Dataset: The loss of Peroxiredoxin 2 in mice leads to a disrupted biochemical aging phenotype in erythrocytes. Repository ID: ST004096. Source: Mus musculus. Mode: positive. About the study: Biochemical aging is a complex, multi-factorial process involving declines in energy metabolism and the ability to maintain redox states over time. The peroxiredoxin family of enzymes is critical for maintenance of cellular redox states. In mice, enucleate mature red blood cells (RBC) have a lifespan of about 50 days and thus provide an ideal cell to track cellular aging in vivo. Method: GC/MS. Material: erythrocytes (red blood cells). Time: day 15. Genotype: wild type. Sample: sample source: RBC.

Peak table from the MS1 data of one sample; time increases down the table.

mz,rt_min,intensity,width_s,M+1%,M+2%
68.5,5.06,6.2e4,2,-,-
96.0,5.07,6.6e4,2,-,-
116.2,5.08,1.1e5,1,-,-
158.1,5.09,2.1e5,1,-,-
100.1,5.09,1.2e5,1,-,-
280.7,5.09,7.8e4,1,-,-
135.0,5.09,6.3e4,2,-,-
56.2,5.09,7.7e4,9,-,-
86.2,5.10,2.3e5,2,-,-
87.2,5.10,6.5e4,1,-,-
133.1,5.10,1.8e5,2,13,26
148.2,5.10,1.5e5,3,-,-
131.3,5.10,7.0e4,2,-,-
206.0,5.10,6.5e4,3,-,-
188.2,5.11,2.3e5,3,-,-
231.3,5.11,2.2e5,1,26,-
216.2,5.11,1.8e5,1,17,15
71.2,5.11,8.5e4,3,-,-
131.0,5.11,7.5e4,4,-,-
149.2,5.11,1.2e5,1,-,-
130.4,5.11,7.2e4,1,-,-
132.1,5.11,7.0e4,2,-,-
189.3,5.11,6.4e4,2,-,-
78.2,5.11,7.7e4,1,-,-
146.2,5.12,1.2e5,2,-,-
267.2,5.13,1.1e5,2,-,-
204.2,5.13,7.4e4,2,-,-
193.1,5.13,1.0e5,1,-,-
355.3,5.13,7.5e4,1,-,-
192.1,5.14,2.2e5,2,-,-
281.1,5.14,1.6e5,1,-,-
145.9,5.15,8.5e4,1,-,-
96.0,5.16,6.9e4,4,-,-
120.1,5.17,8.8e4,4,-,-
76.1,5.18,1.1e5,7,-,-
209.1,5.19,1.2e5,4,-,-
282.2,5.20,6.5e4,2,-,-
115.0,5.20,7.5e4,2,-,-
85.7,5.20,6.6e4,1,-,-
193.1,5.21,9.2e4,5,-,-
147.9,5.21,6.3e4,2,-,-
242.1,5.22,8.3e4,2,-,-
100.1,5.22,7.1e4,5,-,-
78.0,5.22,6.3e4,2,-,-
100.4,5.22,9.1e4,2,-,-
148.9,5.23,7.1e4,3,-,-
58.8,5.23,6.8e4,1,-,-
206.1,5.23,6.9e4,3,-,-
131.1,5.23,1.1e5,1,-,-
55.1,5.23,6.0e4,1,-,-
169.9,5.23,5.9e4,2,-,-
119.6,5.24,6.1e4,2,-,-
191.2,5.25,1.7e5,2,-,-
117.1,5.25,1.4e5,2,16,-
190.7,5.25,9.3e4,2,-,-
147.9,5.27,1.3e5,2,-,-
191.7,5.27,7.4e4,1,-,-
204.8,5.28,6.9e4,2,-,-
205.9,5.28,6.4e4,3,-,-
206.6,5.29,1.2e5,3,-,-
144.6,5.29,6.5e4,4,-,-
131.1,5.31,6.5e4,3,-,-
216.2,5.31,1.3e5,1,-,-
84.1,5.31,1.0e5,2,-,-
114.3,5.31,9.0e4,2,-,-
189.3,5.31,8.4e4,2,-,-
56.1,5.31,8.1e4,3,-,-
145.2,5.31,6.1e4,1,-,-
188.1,5.32,2.5e5,1,18,-
76.2,5.32,1.4e5,2,-,-
89.0,5.32,1.4e5,1,-,-
103.0,5.32,1.3e5,2,-,-
79.1,5.32,1.3e5,1,-,-
57.1,5.32,1.3e5,1,-,-
59.2,5.32,1.2e5,1,-,-
113.8,5.32,1.1e5,2,-,-
70.2,5.32,1.0e5,2,-,-
145.9,5.32,9.1e4,3,-,-
231.2,5.32,7.7e4,1,-,-
86.0,5.32,6.6e4,2,-,-
58.5,5.32,6.2e4,2,-,-
133.0,5.32,2.1e5,1,-,-
51.1,5.32,1.5e5,1,-,-
65.8,5.32,1.1e5,1,-,-
119.2,5.32,1.1e5,2,-,-
115.2,5.32,1.1e5,1,-,-
117.1,5.32,1.1e5,1,-,-
55.1,5.32,8.4e4,2,-,-
63.1,5.32,8.0e4,2,-,-
52.0,5.32,6.9e4,2,-,-
64.1,5.32,6.8e4,1,-,-
104.1,5.33,1.0e5,1,-,-
206.3,5.33,1.2e5,1,-,-
96.1,5.34,8.6e4,3,-,-
55.2,5.37,7.3e4,2,-,-
145.3,5.37,7.2e4,3,-,-
117.0,5.37,7.1e4,2,-,-
87.0,5.37,6.2e4,2,-,-
100.1,5.37,6.0e4,3,-,-
144.1,5.38,1.7e5,1,-,-
